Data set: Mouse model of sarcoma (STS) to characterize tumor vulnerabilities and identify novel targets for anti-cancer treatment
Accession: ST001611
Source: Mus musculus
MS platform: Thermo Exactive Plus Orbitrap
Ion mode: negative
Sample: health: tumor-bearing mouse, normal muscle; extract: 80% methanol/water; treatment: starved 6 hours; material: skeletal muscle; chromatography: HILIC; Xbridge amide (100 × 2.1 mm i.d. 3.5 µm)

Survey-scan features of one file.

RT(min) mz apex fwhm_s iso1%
9.34 836.984 2.5e5 7 25
9.34 696.936 2.4e5 9 -
9.34 260.976 2.2e5 18 -
9.34 746.989 2.1e5 7 -
9.34 770.954 2.0e5 8 -
9.34 813.020 1.8e5 7 -
9.34 778.940 1.8e5 7 -
9.34 794.970 1.8e5 7 33
9.34 860.945 1.6e5 7 -
9.34 606.999 1.5e5 7 -
9.34 552.990 1.4e5 7 -
9.34 918.984 1.4e5 7 -
9.34 926.972 1.3e5 6 -
9.34 463.012 1.2e5 12 -
9.34 900.935 1.1e5 6 -
9.34 828.994 9.0e4 6 -
9.34 934.958 8.4e4 5 -
9.34 635.965 8.1e4 6 -
9.34 895.023 8.0e4 5 -
9.34 608.995 7.0e4 8 -
9.34 576.953 6.9e4 9 -
9.34 982.939 6.6e4 5 -
9.34 876.917 6.1e4 7 -
9.34 876.974 6.0e4 6 -
9.34 916.909 5.8e4 5 -
9.34 985.014 5.7e4 5 -
9.34 643.952 5.2e4 7 -
9.34 717.001 5.0e4 6 -
9.34 183.014 4.7e4 16 -
9.34 602.976 4.2e4 6 -
9.34 140.012 4.0e4 73 -
9.36 283.029 3.0e5 21 -
9.36 821.008 2.3e5 6 -
9.36 537.016 2.2e5 7 -
9.36 762.966 2.2e5 8 25
9.36 844.970 2.1e5 7 -
9.36 797.046 2.1e5 6 -
9.36 778.996 1.7e5 6 -
9.36 470.987 1.6e5 9 -
9.36 365.032 1.4e5 14 -
9.36 903.011 1.3e5 6 -
9.36 638.949 1.3e5 9 48
9.36 942.949 1.2e5 7 -
9.36 528.967 1.0e5 8 -
9.36 868.932 9.7e4 8 -
9.36 634.997 9.4e4 7 -
9.36 676.969 8.9e4 5 -
9.36 586.975 8.1e4 5 -
9.36 802.958 8.1e4 6 -
9.36 340.990 7.8e4 14 -
9.36 818.932 7.7e4 7 -
9.36 701.026 7.0e4 6 -
9.36 675.027 6.1e4 6 -
9.36 518.967 5.7e4 9 -
9.36 545.014 5.7e4 9 -
9.36 663.949 5.4e4 6 -
9.36 691.001 5.0e4 5 -
9.36 740.962 4.8e4 6 -
9.36 242.965 4.2e4 8 -
9.36 900.878 3.8e4 8 -
9.36 127.997 1.8e4 8 -
9.38 696.993 3.1e5 8 32
9.38 598.956 3.1e5 11 15
9.38 331.000 3.0e5 11 -
9.38 712.967 2.8e5 8 31
9.38 614.932 2.2e5 12 -
9.38 446.965 2.2e5 9 -
9.38 381.010 1.8e5 14 -
9.38 413.004 1.2e5 11 -
9.38 619.022 1.2e5 6 -
9.38 560.978 1.1e5 8 -
9.38 141.006 9.2e4 14 -
9.38 447.035 9.0e4 12 -
9.38 642.983 8.4e4 6 -
9.38 720.954 8.2e4 8 -
9.38 566.986 7.9e4 7 -
9.38 884.962 7.6e4 7 -
9.38 736.928 6.8e4 9 71
9.38 405.025 6.2e4 12 -
9.38 861.001 6.1e4 6 -
9.38 305.009 5.9e4 9 -
9.38 495.007 5.8e4 7 -
9.38 724.988 5.5e4 5 -
9.38 223.029 5.1e4 12 -
9.38 626.943 5.0e4 7 -
9.38 143.992 4.4e4 11 -
9.38 529.037 3.9e4 8 -
9.38 223.005 3.8e4 8 -
9.38 319.039 3.1e4 7 -
9.40 516.952 2.7e5 16 -
9.40 305.001 2.6e5 13 -
9.40 396.972 2.3e5 11 -
9.40 478.974 1.5e5 8 -
9.40 183.005 1.4e5 16 -
9.40 155.033 1.2e5 13 -
9.40 632.958 1.1e5 9 -
9.40 550.951 1.1e5 12 -
9.40 386.944 1.1e5 13 -
9.40 171.028 8.5e4 12 -
9.40 321.119 8.0e4 12 -
9.40 258.047 7.8e4 11 -
9.40 141.029 7.4e4 16 -
9.40 421.002 7.3e4 16 -
9.40 304.940 6.3e4 12 -
9.40 201.021 5.9e4 31 -
9.40 436.965 5.6e4 11 -
9.40 360.972 5.5e4 25 -
9.40 422.994 4.8e4 9 -
9.40 448.005 4.4e4 27 -
9.40 508.943 4.0e4 11 -
9.40 206.011 3.6e4 13 -
9.40 503.005 3.5e4 7 -
9.40 340.051 3.3e4 9 -
9.40 112.986 3.3e4 8 -
9.42 119.017 2.7e5 81 -
9.42 236.065 1.9e5 12 -
9.42 182.013 1.8e5 16 -
9.42 140.961 1.3e5 14 -
9.42 338.999 1.1e5 19 -
9.42 248.997 1.1e5 14 -
9.42 164.978 1.1e5 17 -
9.42 166.994 7.6e4 17 -
9.42 280.969 5.7e4 16 -
9.42 212.065 5.4e4 6 -
9.42 141.050 4.9e4 6 -
9.42 486.974 4.8e4 11 -
9.42 268.942 3.5e4 13 -
9.42 141.053 3.1e4 11 -
9.44 200.955 2.4e5 19 -
9.44 314.969 1.8e5 13 -
9.44 354.962 7.0e4 12 -
9.44 410.965 6.3e4 8 -
9.44 116.973 3.2e4 17 -
9.46 232.966 1.9e5 17 -
9.46 258.987 9.7e4 19 -
9.46 323.022 8.0e4 17 -
9.46 284.031 5.8e4 18 -
9.46 328.964 5.7e4 13 -
9.46 246.959 4.1e4 10 -
9.46 227.005 2.8e4 112 -
9.46 300.010 2.7e4 18 -
9.46 362.973 2.6e4 11 -
9.46 402.918 2.5e4 9 -
9.46 556.888 2.0e4 7 -
9.46 222.015 1.8e4 11 -
9.48 240.947 7.6e4 15 -
9.48 272.958 6.7e4 12 -
9.48 426.938 4.2e4 16 -
9.48 458.910 4.0e4 9 -
9.48 285.026 3.9e4 20 -
9.48 404.971 3.1e4 10 -
9.48 370.935 3.0e4 6 -
9.48 338.930 2.7e4 6 -
9.48 420.933 2.3e4 10 -
9.48 435.953 2.2e4 7 -
9.48 320.914 2.1e4 10 -
9.48 303.951 2.1e4 8 -
9.48 101.002 2.1e4 11 -
9.48 396.909 1.7e4 8 -
9.50 182.989 1.8e5 14 -
9.50 368.920 1.5e5 12 -
9.50 310.935 1.4e5 10 -
9.50 196.994 7.6e4 6 -
9.50 326.909 7.1e4 10 -
9.50 376.907 5.3e4 10 -
9.50 408.913 5.2e4 9 -
9.50 174.954 4.5e4 5 -
9.50 246.063 3.7e4 41 -
9.50 141.000 3.7e4 8 -
9.50 466.897 3.7e4 8 -
9.50 392.881 3.2e4 9 -
9.50 156.954 3.2e4 6 -
9.50 222.943 3.2e4 10 -
9.50 195.089 3.1e4 5 -
9.50 296.943 2.7e4 12 -
9.50 256.927 2.6e4 8 -
9.50 474.884 2.6e4 6 -
9.50 362.931 2.5e4 8 -
9.50 246.968 2.4e4 5 -
9.50 344.936 2.3e4 8 -
9.50 492.909 1.9e4 6 -
9.50 444.962 1.9e4 7 -
9.50 498.902 1.8e4 9 -
9.50 367.197 1.5e4 10 -
9.52 188.939 3.0e5 13 -
9.52 172.958 2.6e5 6 -
9.52 286.917 1.9e5 10 -
9.52 228.932 1.7e5 10 -
9.52 154.947 1.4e5 6 -
9.52 256.996 1.3e5 20 -
9.52 198.966 1.2e5 11 -
9.52 241.018 7.6e4 21 -
9.52 122.968 6.9e4 13 -
9.52 190.955 5.7e4 11 -
9.52 294.904 5.1e4 10 -
9.52 322.968 4.7e4 14 -
9.52 384.894 4.0e4 10 -
9.52 177.983 3.8e4 16 -
9.52 224.916 3.6e4 14 -
9.52 341.026 2.9e4 24 -
